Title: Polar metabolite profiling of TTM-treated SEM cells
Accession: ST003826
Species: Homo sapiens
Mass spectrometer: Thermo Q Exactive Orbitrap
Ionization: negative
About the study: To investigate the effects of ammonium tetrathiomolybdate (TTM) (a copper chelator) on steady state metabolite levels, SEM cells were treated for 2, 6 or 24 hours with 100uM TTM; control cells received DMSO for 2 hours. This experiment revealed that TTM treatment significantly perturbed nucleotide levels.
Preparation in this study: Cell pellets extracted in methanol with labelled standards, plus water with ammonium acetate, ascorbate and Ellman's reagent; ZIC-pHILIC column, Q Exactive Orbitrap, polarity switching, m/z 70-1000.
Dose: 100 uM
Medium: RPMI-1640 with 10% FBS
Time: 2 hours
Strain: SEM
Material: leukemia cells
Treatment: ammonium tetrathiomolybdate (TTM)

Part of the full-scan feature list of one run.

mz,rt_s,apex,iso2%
358.077,429,2.2e5,-
249.042,430,2.5e6,-
229.986,430,2.3e6,-
242.028,430,1.5e6,-
331.047,430,4.6e5,-
248.045,430,4.6e5,-
201.051,430,4.4e5,-
303.035,430,4.4e5,-
248.077,430,3.5e5,-
251.077,430,3.2e5,-
227.201,430,2.7e5,-
334.057,430,2.5e5,-
150.002,430,2.2e5,-
269.030,431,1.3e6,-
293.068,431,8.6e5,-
156.078,431,4.6e5,-
345.063,431,3.8e5,-
323.078,431,3.7e5,-
320.068,431,3.2e5,-
286.970,431,2.9e5,-
267.061,431,2.6e5,-
288.072,433,1.6e6,-
245.077,433,1.1e6,-
784.151,433,2.7e5,-
275.003,433,2.7e5,-
102.019,433,2.4e5,-
301.037,434,5.8e5,-
290.088,434,2.5e5,-
151.061,435,6.0e5,-
311.007,435,5.7e5,-
191.025,435,3.3e5,-
426.954,436,3.0e5,-
128.010,436,2.7e5,-
219.042,437,1.7e6,-
228.062,437,1.2e6,-
171.102,437,4.3e5,-
316.106,437,4.0e5,-
138.986,438,2.5e6,-
259.977,438,1.7e6,-
376.057,438,4.3e5,-
292.074,438,4.1e5,-
185.056,440,1.3e6,-
146.975,440,1.2e6,-
118.014,440,3.5e5,-
129.055,440,3.4e5,-
306.082,440,3.2e5,-
72.993,441,2.9e6,-
190.093,441,2.0e6,-
399.023,441,5.5e5,-
178.992,441,5.1e5,-
423.023,441,4.9e5,-
136.040,441,4.1e5,-
211.045,442,3.0e6,-
149.045,442,1.8e6,-
180.066,442,1.6e6,-
115.040,442,7.6e5,-
127.001,442,6.3e5,-
201.981,442,4.9e5,-
406.067,442,4.4e5,-
593.957,442,4.3e5,-
295.066,442,3.4e5,-
105.025,443,3.3e6,-
105.013,443,2.7e6,-
219.043,443,2.7e6,-
105.027,443,1.5e6,-
219.009,443,6.1e5,-
353.072,443,5.0e5,-
91.731,443,3.2e5,-
254.000,444,1.2e6,-
88.988,444,4.1e5,-
345.082,444,3.9e5,-
215.067,445,1.3e6,-
318.044,445,8.7e5,-
108.027,445,7.6e5,-
130.018,445,4.0e5,-
219.061,445,3.0e5,-
101.005,446,8.2e5,-
187.072,448,2.1e6,-
232.046,448,4.5e5,-
145.014,448,2.6e5,-
219.016,449,1.3e6,-
105.008,449,9.2e5,-
218.024,449,9.0e5,-
296.012,449,8.6e5,-
296.062,449,8.6e5,-
279.060,449,4.0e5,-
286.919,449,3.5e5,-
213.040,450,2.5e6,-
287.040,450,1.7e6,-
616.087,450,1.0e6,-
251.040,450,8.5e5,-
270.061,450,4.6e5,-
294.009,450,4.3e5,-
163.113,450,3.5e5,-
632.059,450,3.3e5,-
426.034,451,9.5e5,-
276.052,451,9.2e5,-
171.139,451,5.2e5,-
378.115,451,5.1e5,-
320.068,451,4.6e5,-
301.084,451,4.2e5,-
169.062,451,4.2e5,-
138.002,451,3.6e5,-
297.008,452,2.5e6,-
292.067,452,1.9e6,-
131.015,452,1.7e6,-
172.025,452,1.6e6,-
419.034,452,1.2e6,-
286.970,452,7.1e5,-
400.036,452,6.9e5,-
118.014,452,5.6e5,-
340.034,452,5.6e5,-
261.025,452,4.4e5,-
272.077,452,3.9e5,-
433.078,452,3.6e5,-
338.018,452,3.1e5,-
323.061,453,2.4e6,-
131.017,453,1.8e6,-
124.988,453,1.0e6,-
100.040,453,9.4e5,-
401.053,453,5.6e5,-
300.072,453,4.8e5,-
260.077,453,4.4e5,-
103.040,453,2.6e5,-
305.032,454,3.1e6,-
219.023,454,3.1e6,-
229.035,454,2.7e6,-
320.043,454,2.1e6,-
329.032,454,2.1e6,-
206.030,454,1.5e6,-
157.123,454,1.2e6,-
232.063,454,9.8e5,-
104.991,454,8.4e5,-
221.030,454,7.7e5,-
222.039,454,7.1e5,-
194.993,454,6.7e5,-
164.986,454,5.7e5,-
303.035,454,5.6e5,-
218.945,454,5.3e5,-
283.045,454,5.1e5,-
389.052,454,5.0e5,-
132.019,454,4.9e5,-
116.035,454,4.4e5,-
191.025,454,4.2e5,-
242.066,454,3.8e5,-
122.024,454,3.8e5,-
202.072,454,3.4e5,-
307.057,454,3.3e5,-
188.013,454,2.7e5,-
189.051,456,1.1e6,-
186.040,456,9.9e5,-
230.066,456,8.0e5,-
301.037,456,6.5e5,-
174.040,456,6.3e5,-
273.061,456,5.6e5,-
328.035,456,4.9e5,-
220.046,456,4.6e5,-
392.063,456,4.6e5,-
218.066,456,4.2e5,-
393.067,456,4.1e5,-
123.008,456,3.7e5,-
416.063,456,3.6e5,-
373.078,456,3.4e5,-
419.063,456,3.2e5,-
284.041,456,2.8e5,-
426.936,457,3.3e6,-
407.063,457,3.0e6,-
377.053,457,2.5e6,-
110.991,457,2.1e6,-
449.074,457,2.0e6,-
308.980,457,1.9e6,-
260.992,457,1.7e6,-
274.025,457,1.4e6,-
122.991,457,1.4e6,-
151.996,457,1.3e6,-
408.095,457,1.2e6,-
208.993,457,1.1e6,-
331.047,457,8.8e5,-
304.035,457,7.6e5,-
193.007,457,7.5e5,-
376.069,457,5.4e5,-
148.994,457,5.4e5,-
191.032,457,5.1e5,-
274.056,457,4.4e5,-
416.946,457,3.9e5,-
313.056,457,3.9e5,-
337.067,457,3.5e5,-
159.030,457,3.2e5,-
262.056,458,1.8e6,-
322.058,458,1.3e6,-
389.073,458,1.2e6,-
391.079,458,8.0e5,-
159.010,458,6.9e5,-
329.051,458,6.4e5,-
171.997,458,6.2e5,-
392.100,458,5.5e5,-
161.045,458,4.5e5,-
278.998,458,4.4e5,-
348.074,458,4.3e5,-
324.065,458,4.2e5,-
136.040,458,3.2e5,-
263.077,458,3.1e5,-
303.051,459,2.6e6,-
170.009,459,5.5e5,-
167.994,459,5.2e5,-
243.050,459,5.1e5,-
390.048,459,3.1e5,-
254.066,459,2.6e5,-
217.035,460,3.4e6,-
321.082,460,2.2e6,35
234.061,460,2.2e6,-
319.067,460,2.2e6,-
321.063,460,1.9e6,-
293.068,460,1.8e6,-
289.056,460,1.7e6,-
190.024,460,1.5e6,-
272.088,460,1.3e6,-
197.009,460,1.2e6,-
304.072,460,1.1e6,-
260.057,460,1.1e6,-
319.047,460,9.2e5,-
401.123,460,8.7e5,-
404.063,460,8.6e5,-
203.019,460,7.1e5,-
406.067,460,6.9e5,-
141.019,460,6.7e5,-
363.056,460,6.6e5,-
294.083,460,6.0e5,-
375.056,460,6.0e5,-
295.056,460,5.0e5,-
308.990,460,4.9e5,-
228.051,460,4.8e5,-
84.009,460,4.7e5,-
378.084,460,4.5e5,-
290.088,460,4.5e5,-
407.099,460,4.3e5,-
306.035,460,4.0e5,-
354.067,460,3.9e5,-
139.040,460,3.9e5,-
157.050,460,3.9e5,-
243.062,460,3.8e5,-
144.030,460,3.8e5,-
195.030,460,3.0e5,-
131.011,460,2.2e5,-
334.058,461,3.7e6,-
309.082,461,2.6e6,-
105.016,461,2.3e6,-
301.056,461,1.6e6,-
331.067,461,1.6e6,91
191.056,461,1.5e6,-
437.073,461,1.5e6,-
359.062,461,1.4e6,86
110.024,461,1.4e6,-
86.025,461,1.2e6,-
204.051,461,1.0e6,-
371.029,461,9.9e5,-
80.965,461,9.8e5,-
359.042,461,9.8e5,-
173.045,461,9.4e5,-
485.125,461,9.3e5,-
399.089,461,9.1e5,-
390.104,461,8.5e5,-
113.024,461,7.5e5,-
192.039,461,7.5e5,-
306.082,461,7.3e5,-
405.084,461,7.0e5,-
375.074,461,6.9e5,-
318.083,461,6.7e5,-
345.063,461,6.5e5,-
423.094,461,6.2e5,-
227.067,461,6.2e5,-
314.088,461,6.0e5,-
82.030,461,5.9e5,-
403.088,461,5.8e5,-
265.001,461,5.7e5,-
315.053,461,5.4e5,-
270.007,461,5.2e5,-
380.091,461,4.8e5,-
155.035,461,4.5e5,-
479.084,461,4.3e5,-
290.068,461,4.1e5,-
320.079,461,3.1e5,-
335.078,463,3.3e6,-
295.067,463,1.6e6,-
87.009,463,1.6e6,-
249.061,463,1.3e6,-
327.019,463,8.4e5,-
350.053,463,7.6e5,-
463.089,463,5.8e5,-
435.094,463,5.2e5,-
352.068,463,5.1e5,-
492.079,463,4.7e5,-
96.977,463,4.1e5,-
143.071,463,3.7e5,-
227.201,463,3.7e5,-
221.066,463,3.5e5,-
176.056,463,3.4e5,-
332.098,463,3.2e5,-
139.003,463,3.2e5,-
93.034,463,2.8e5,-
351.073,464,1.0e6,-
360.990,464,9.9e5,-
365.072,464,8.9e5,-
367.068,464,7.3e5,-
239.003,464,4.9e5,-
422.111,464,4.3e5,-
278.068,464,3.6e5,-
377.089,464,3.4e5,-
348.093,464,2.7e5,-
363.074,465,1.1e6,-
379.069,465,1.1e6,-
364.068,465,1.0e6,-
391.068,465,7.5e5,-
183.030,465,7.0e5,-
359.079,465,6.1e5,-
101.004,465,5.6e5,-
98.025,465,5.5e5,-
298.056,465,4.7e5,-
302.087,465,3.8e5,-
330.083,465,2.8e5,-
348.054,466,5.5e5,-
424.972,466,5.3e5,-
264.044,466,4.7e5,-
230.047,466,4.6e5,-
380.063,466,4.5e5,-
438.105,466,4.4e5,-
393.104,466,4.1e5,-
407.083,466,3.6e5,-
159.029,466,3.0e5,-
378.073,466,2.9e5,-
185.968,467,7.2e5,-
276.072,467,5.9e5,-
246.061,467,5.3e5,-
161.026,467,4.7e5,-
366.085,468,3.6e6,-
287.052,468,1.0e6,-
378.048,468,5.6e5,-
395.063,468,3.9e5,-
162.012,468,3.5e5,-
132.030,468,3.4e5,-
171.066,468,3.2e5,-
362.053,469,1.4e6,-
376.049,469,1.3e6,-
386.094,469,8.0e5,-
95.980,469,7.4e5,-
213.981,469,6.4e5,-
356.083,469,5.5e5,-
178.992,469,4.5e5,-
421.078,469,4.5e5,-
166.998,469,2.9e5,-
214.036,469,2.7e5,-
261.072,469,2.6e5,-
333.027,471,1.5e6,-
393.083,471,1.4e6,-
349.058,471,1.1e6,-
396.970,471,9.7e5,-
435.058,471,9.4e5,-
232.051,471,7.6e5,-
399.023,471,7.2e5,-
432.106,471,6.2e5,-
332.030,471,5.5e5,-
387.037,471,4.9e5,-
115.003,471,4.6e5,-
388.985,471,4.4e5,-
264.061,471,4.3e5,-
145.050,471,4.0e5,-
373.058,471,4.0e5,-
217.016,471,3.4e5,-
315.035,471,2.8e5,-
233.047,472,3.6e6,-
309.052,472,3.4e6,-
345.074,472,2.7e6,-
311.007,472,2.6e6,-
315.064,472,1.7e6,-
365.053,472,1.1e6,-
262.061,472,9.1e5,-
465.068,472,8.1e5,-
344.078,472,6.9e5,-
266.998,472,5.5e5,-
314.067,472,4.6e5,-
88.988,472,4.4e5,-
364.058,472,3.1e5,-
291.052,473,3.2e6,-
247.026,473,1.2e6,-
372.073,473,1.1e6,-
363.037,473,1.0e6,-
312.000,473,9.2e5,-
81.046,473,6.8e5,-
236.077,473,6.1e5,-
247.063,473,5.7e5,-
173.026,473,5.3e5,-
403.555,473,4.7e5,-
396.095,473,4.6e5,-
101.060,473,4.3e5,-
305.024,473,4.0e5,-
202.048,473,3.1e5,-
100.985,473,2.7e5,-
109.040,474,2.3e6,-
446.990,474,2.3e6,-
374.112,474,8.5e5,-
